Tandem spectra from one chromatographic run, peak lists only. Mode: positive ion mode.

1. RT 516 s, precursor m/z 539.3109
m/z, 相対強度
224.8952, 26
227.0970, 26
265.9637, 35
270.9779, 100
303.3140, 26
334.9467, 26
379.9091, 21
382.2905, 23
386.0779, 30
409.2424, 22
434.1508, 28
453.2473, 22
468.2440, 23
473.0144, 29
481.2471, 29
495.8364, 24
515.6292, 21
537.7319, 23

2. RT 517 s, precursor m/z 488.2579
m/z, 相対強度
150.9750, 75
187.0594, 75
212.1272, 65
226.9561, 71
233.1119, 74
281.9698, 72
320.1419, 60
344.9261, 63
419.1321, 62
446.1746, 62
477.4914, 65
481.5178, 100
485.3009, 68
485.3387, 62
485.3913, 81
485.8095, 82
486.2542, 62
486.2937, 97

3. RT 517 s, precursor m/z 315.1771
m/z, 相対強度
92.0264, 53
195.8227, 69
202.9795, 34
213.1399, 47
223.2004, 8
271.9915, 34
276.0763, 49
308.1609, 79
312.8316, 30
313.1446, 42
313.2110, 100
313.3245, 38
313.3778, 79

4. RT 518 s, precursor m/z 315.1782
m/z, 相対強度
185.8855, 86
245.0692, 69
255.3110, 74
264.1267, 95
303.1718, 100
312.3214, 40
313.0392, 67
313.2118, 64
313.3562, 79

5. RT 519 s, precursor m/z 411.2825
m/z, 相対強度
105.0749, 73
157.1122, 85
159.1190, 65
159.8956, 68
221.9388, 88
233.2269, 70
270.8082, 75
273.1481, 78
283.2478, 63
323.2293, 72
326.9825, 100
332.6563, 62
371.1633, 67
375.2074, 82
381.3575, 70
395.3557, 73
402.1441, 82
409.3367, 75

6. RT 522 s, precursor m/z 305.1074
m/z, 相対強度
156.2008, 95
197.1061, 100
303.1148, 97
303.1411, 100

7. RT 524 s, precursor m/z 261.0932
m/z, 相対強度
95.9988, 73
99.9736, 66
123.0465, 100
150.0448, 36
204.7980, 84
240.9064, 68
250.2332, 80
259.0747, 77

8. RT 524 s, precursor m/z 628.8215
m/z, 相対強度
135.0004, 56
270.9915, 91
283.2711, 63
285.9938, 58
358.1484, 54
394.3327, 61
427.0154, 57
490.0000, 52
491.9263, 53
492.6687, 58
492.9735, 62
513.3046, 65
559.7850, 53
626.3406, 61
626.4250, 100
626.7291, 80
626.9223, 57
627.3071, 52

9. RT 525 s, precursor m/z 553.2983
m/z, 相対強度
225.1098, 20
296.3257, 26
330.0223, 23
365.1375, 21
378.9008, 20
417.4913, 20
425.2197, 20
449.9565, 21
450.9744, 19
484.8108, 26
508.9084, 26
521.6149, 22
542.3972, 23
545.8647, 19
550.6258, 69
550.9163, 24
551.3498, 100
551.6289, 19

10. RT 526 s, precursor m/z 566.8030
m/z, 相対強度
138.9946, 47
173.0774, 60
184.9017, 55
185.1913, 43
190.9053, 47
205.0313, 38
222.9266, 35
226.9485, 44
227.9551, 36
231.1177, 42
282.1398, 38
362.9279, 69
430.9198, 100
513.2092, 35
517.5009, 40
532.3559, 51
563.3493, 46
563.3871, 46

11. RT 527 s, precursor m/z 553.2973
m/z, 相対強度
184.1042, 30
236.9687, 33
270.9778, 35
279.8813, 42
289.2602, 43
292.1237, 41
402.0833, 34
430.9177, 37
442.8675, 34
482.2726, 46
483.1689, 36
502.7453, 32
527.9923, 44
550.4443, 33
550.6260, 74
551.2150, 36
551.3531, 100
551.6207, 38

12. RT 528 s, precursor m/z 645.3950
m/z, 相対強度
135.0022, 83
158.9733, 87
193.0810, 100
251.1278, 96
265.9635, 73
286.9974, 85
343.8512, 90
406.9427, 98
409.9227, 79
411.3543, 77
508.9672, 92
516.0130, 83
601.9987, 100
613.9021, 100
629.5767, 98
642.0811, 79
642.4391, 77
643.3322, 83

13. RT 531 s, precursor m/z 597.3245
m/z, 相対強度
140.9039, 29
218.9546, 29
226.9572, 38
252.8749, 31
256.9640, 38
265.9669, 31
270.9719, 52
271.9883, 33
314.9964, 33
343.1618, 36
347.1731, 35
362.9283, 35
393.3390, 31
536.6572, 31
560.8921, 35
580.4869, 30
593.8001, 40
595.3710, 100

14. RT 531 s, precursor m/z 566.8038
m/z, 相対強度
135.0097, 37
184.8884, 29
226.9484, 59
237.1377, 54
242.9617, 34
293.9911, 30
294.9401, 65
328.0014, 39
362.9220, 100
429.1029, 41
430.9171, 76
431.9271, 38
440.8814, 36
495.3801, 39
529.8195, 39
532.3739, 35
548.3279, 31
565.2742, 43

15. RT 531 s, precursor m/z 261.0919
m/z, 相対強度
123.0818, 93
155.8625, 11
161.1107, 48
169.8622, 23
171.9955, 64
178.0636, 70
186.9560, 88
196.7735, 73
202.8350, 75
208.1148, 54
219.8005, 100
230.1389, 88
259.0773, 59
259.1089, 52

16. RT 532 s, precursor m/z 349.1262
m/z, 相対強度
117.0835, 80
209.9158, 75
218.1817, 100
232.0296, 67
253.2295, 39
265.9150, 53
306.2601, 22
309.3218, 71
317.0907, 86
331.2930, 69
344.4237, 12
347.1355, 80

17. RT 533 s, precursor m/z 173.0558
m/z, 相対強度
79.9069, 100
107.9727, 100
112.9182, 100
125.1346, 83
159.0989, 79
171.1432, 90

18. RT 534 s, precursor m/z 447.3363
m/z, 相対強度
90.9966, 48
135.0039, 76
197.2287, 94
226.9531, 57
241.1443, 48
242.9275, 42
255.2695, 45
265.9182, 58
270.9915, 57
309.9766, 75
310.9163, 47
313.0392, 51
313.3099, 100
376.9670, 55
378.8936, 45
381.2829, 99
444.2808, 45
445.3066, 49

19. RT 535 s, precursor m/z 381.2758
m/z, 相対強度
112.1096, 80
134.8940, 67
155.0188, 45
158.9662, 78
204.0041, 54
226.9498, 100
236.9077, 51
243.9461, 50
253.8851, 41
311.8886, 42
314.3606, 57
314.9989, 91
343.1171, 55
346.9318, 57
352.3271, 41
361.1331, 53
370.4500, 51
379.2070, 62

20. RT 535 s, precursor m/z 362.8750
m/z, 相対強度
107.9705, 20
156.8352, 24
158.0237, 18
158.9649, 53
184.9126, 6
226.9505, 100
227.9522, 15
267.9011, 12
293.0021, 22
294.9401, 19
343.1798, 16
360.1770, 28
360.3130, 19
360.7929, 14
361.1187, 23
361.1357, 16

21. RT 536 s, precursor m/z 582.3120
m/z, 相対強度
135.0072, 52
156.9873, 55
158.9699, 100
177.0532, 52
184.8883, 49
226.9619, 51
256.1987, 69
270.9725, 55
295.0769, 51
309.9939, 57
349.1928, 70
447.9054, 62
518.9582, 57
536.0392, 60
557.6302, 57
566.5613, 62
579.9408, 53
580.0071, 56

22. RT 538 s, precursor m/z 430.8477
m/z, 相対強度
158.9670, 14
162.9063, 19
226.9519, 100
227.9552, 15
259.1790, 16
287.0681, 16
294.9517, 17
343.2204, 13
349.1332, 14
362.9171, 18
365.8985, 18
395.3604, 16
397.2421, 12
400.2184, 11
428.1507, 20
428.3648, 18
429.1774, 17
429.3025, 23

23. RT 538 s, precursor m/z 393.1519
m/z, 相対強度
156.0512, 42
179.0366, 80
225.9826, 40
226.9528, 60
270.9781, 37
306.0821, 58
308.8911, 100
327.0035, 22
353.2914, 45
390.2176, 43
390.3001, 60
391.1222, 52
391.1880, 98
391.3111, 50

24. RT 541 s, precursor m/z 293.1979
m/z, 相対強度
91.9827, 10
96.0848, 12
100.0852, 12
109.0923, 9
130.8869, 10
134.1143, 11
140.1093, 10
142.1247, 11
158.1342, 13
158.9663, 32
160.1361, 100
161.1371, 27
177.0642, 12
226.9532, 12
237.1350, 8
246.0488, 10
273.2195, 24
273.2504, 9

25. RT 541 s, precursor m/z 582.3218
m/z, 相対強度
176.0673, 70
221.1186, 65
226.9597, 67
242.0014, 70
246.1143, 68
315.0039, 73
318.9792, 65
319.1249, 65
379.1460, 70
410.8750, 86
438.2286, 67
444.9319, 67
445.9755, 81
446.8901, 79
450.9758, 70
551.3244, 68
557.3168, 67
579.4174, 100

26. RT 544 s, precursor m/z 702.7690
m/z, 相対強度
184.9073, 21
226.9534, 100
315.0022, 41
319.2522, 26
322.0995, 21
339.2468, 26
367.1750, 22
393.0414, 25
407.9509, 21
418.9323, 21
521.3155, 21
566.8834, 46
628.4738, 25
646.7286, 20
659.5240, 20
699.0201, 23
700.3939, 33
700.4940, 20

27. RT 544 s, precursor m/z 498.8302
m/z, 相対強度
135.0004, 29
158.9593, 40
226.9536, 91
227.9523, 31
275.1115, 34
283.1671, 34
294.9361, 36
319.1455, 38
362.9287, 100
365.1834, 28
365.9558, 35
430.9142, 96
431.0588, 28
432.2081, 32
456.8213, 29
495.3621, 29
496.3769, 47
496.7848, 46

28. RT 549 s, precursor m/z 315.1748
m/z, 相対強度
166.1147, 49
187.0049, 53
191.0348, 61
237.2112, 18
244.0827, 51
249.1860, 48
250.8505, 40
251.0302, 20
253.8409, 42
299.2967, 48
311.3058, 39
311.7765, 30
311.9206, 18
312.9301, 29
312.9828, 29
313.1674, 57
313.2066, 100
313.3667, 87

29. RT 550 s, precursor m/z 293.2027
m/z, 相対強度
92.9776, 13
103.9803, 11
140.1067, 24
142.1254, 16
143.9436, 13
144.1395, 10
156.9899, 15
158.9657, 41
160.1348, 100
161.1375, 37
162.1435, 15
249.9468, 17
251.1879, 13
273.2180, 35
273.2466, 10
275.2325, 14
283.0936, 11
293.2034, 12

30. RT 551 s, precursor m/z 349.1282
m/z, 相対強度
142.1281, 100
154.9722, 65
172.0297, 40
188.1391, 73
218.1812, 78
220.7637, 100
255.0508, 69
269.1899, 53
271.1295, 98
279.1836, 40
283.3486, 40
306.2605, 73
307.2697, 56
307.8541, 42
333.3104, 73
347.0853, 69
347.1292, 58
347.1841, 87

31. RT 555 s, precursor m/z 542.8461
m/z, 相対強度
135.0032, 28
162.9422, 25
181.0074, 38
185.8992, 26
242.9278, 20
268.9681, 23
269.9977, 21
270.9807, 100
271.9851, 26
338.9615, 23
406.9517, 22
458.9703, 32
512.2867, 31
539.2811, 23
539.3349, 30
539.4550, 35
540.3104, 40
541.2822, 35

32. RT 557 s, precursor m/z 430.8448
m/z, 相対強度
97.0900, 16
158.9630, 16
202.9770, 19
226.9528, 100
227.9619, 16
228.9483, 11
239.2572, 13
259.1156, 17
294.9415, 14
311.2849, 29
312.3007, 15
327.7316, 14
360.9563, 13
362.9287, 47
412.2516, 14
429.2354, 14
429.2772, 15
429.3188, 15

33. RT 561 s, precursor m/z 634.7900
m/z, 相対強度
173.1592, 28
217.1097, 31
226.9544, 100
314.9935, 27
324.9028, 31
362.9264, 95
393.9030, 34
430.9131, 46
431.9215, 27
474.9260, 33
498.8982, 70
499.9081, 50
500.2429, 27
566.9009, 31
612.0513, 31
631.4694, 27
632.4438, 29
632.8382, 29

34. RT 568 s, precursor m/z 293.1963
m/z, 相対強度
90.9835, 10
101.9433, 12
120.0784, 11
129.0269, 9
140.1077, 10
142.1211, 10
151.0072, 9
157.9818, 9
158.9637, 23
160.1356, 100
161.1386, 28
162.0571, 6
226.9567, 9
227.0976, 3
245.0076, 4
273.2192, 8
274.2417, 9
287.1939, 7

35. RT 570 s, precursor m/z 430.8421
m/z, 相対強度
135.0005, 11
144.1611, 12
158.9694, 21
184.8940, 14
225.0357, 14
226.9530, 100
227.9634, 11
291.1152, 16
294.9412, 14
295.1936, 13
309.2800, 12
311.2920, 25
312.3216, 11
362.9279, 64
429.1506, 14
429.1753, 19
429.2552, 11
429.3160, 25

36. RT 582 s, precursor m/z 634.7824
m/z, 相対強度
125.0568, 20
158.9675, 33
184.9048, 25
197.2288, 29
200.1094, 22
226.9530, 100
255.0823, 21
277.1918, 20
281.2519, 25
296.9535, 25
315.2226, 21
327.2236, 27
362.9260, 100
363.9376, 35
430.9117, 54
566.7800, 24
631.4374, 21
632.1116, 39

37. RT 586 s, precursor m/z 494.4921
m/z, 相対強度
226.9526, 77
270.3140, 100
294.0014, 51
298.3409, 40
299.3725, 73
300.3477, 43
326.9176, 39
349.2675, 57
355.3558, 34
357.1399, 32
359.0341, 42
362.9293, 43
429.1235, 33
437.0166, 32
473.2438, 58
483.4280, 73
491.1770, 54
492.1522, 58

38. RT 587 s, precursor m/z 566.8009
m/z, 相対強度
118.1088, 13
158.9653, 18
170.1169, 16
209.0954, 22
226.9508, 80
226.9806, 20
227.0286, 19
227.9560, 28
249.1804, 13
294.9415, 29
296.9370, 14
362.9312, 100
430.9070, 29
430.9272, 26
488.0782, 13
563.3752, 15
564.3731, 13
565.1573, 14

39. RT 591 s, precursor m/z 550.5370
m/z, 相対強度
254.9962, 48
281.0981, 58
283.2844, 43
287.1458, 57
298.3461, 100
307.8534, 51
310.9091, 44
345.0117, 54
404.9180, 40
424.8878, 40
465.2472, 42
466.9399, 46
467.5206, 54
480.2433, 46
481.2536, 46
488.0284, 40
517.3475, 47
523.4896, 43

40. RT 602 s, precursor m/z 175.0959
m/z, 相対強度
77.9886, 14
79.8731, 3
80.9562, 16
85.9989, 14
92.0378, 19
116.0715, 14
122.0903, 15
130.0978, 16
134.0863, 22
147.0954, 19
150.8478, 26
157.1171, 16
158.0914, 32
158.1264, 14
159.0782, 31
165.1875, 24
166.8027, 18
173.0800, 100

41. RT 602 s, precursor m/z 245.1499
m/z, 相対強度
106.9597, 32
114.0947, 100
115.0959, 37
200.8615, 30

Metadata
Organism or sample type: Homo sapiens
MS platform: maXis
Sample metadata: extract: ethanol-water (1:1); method: electrospray ionization (positive), C18 reverse phase, maXis Impact; material: skin swab; clinical group: healthy
Data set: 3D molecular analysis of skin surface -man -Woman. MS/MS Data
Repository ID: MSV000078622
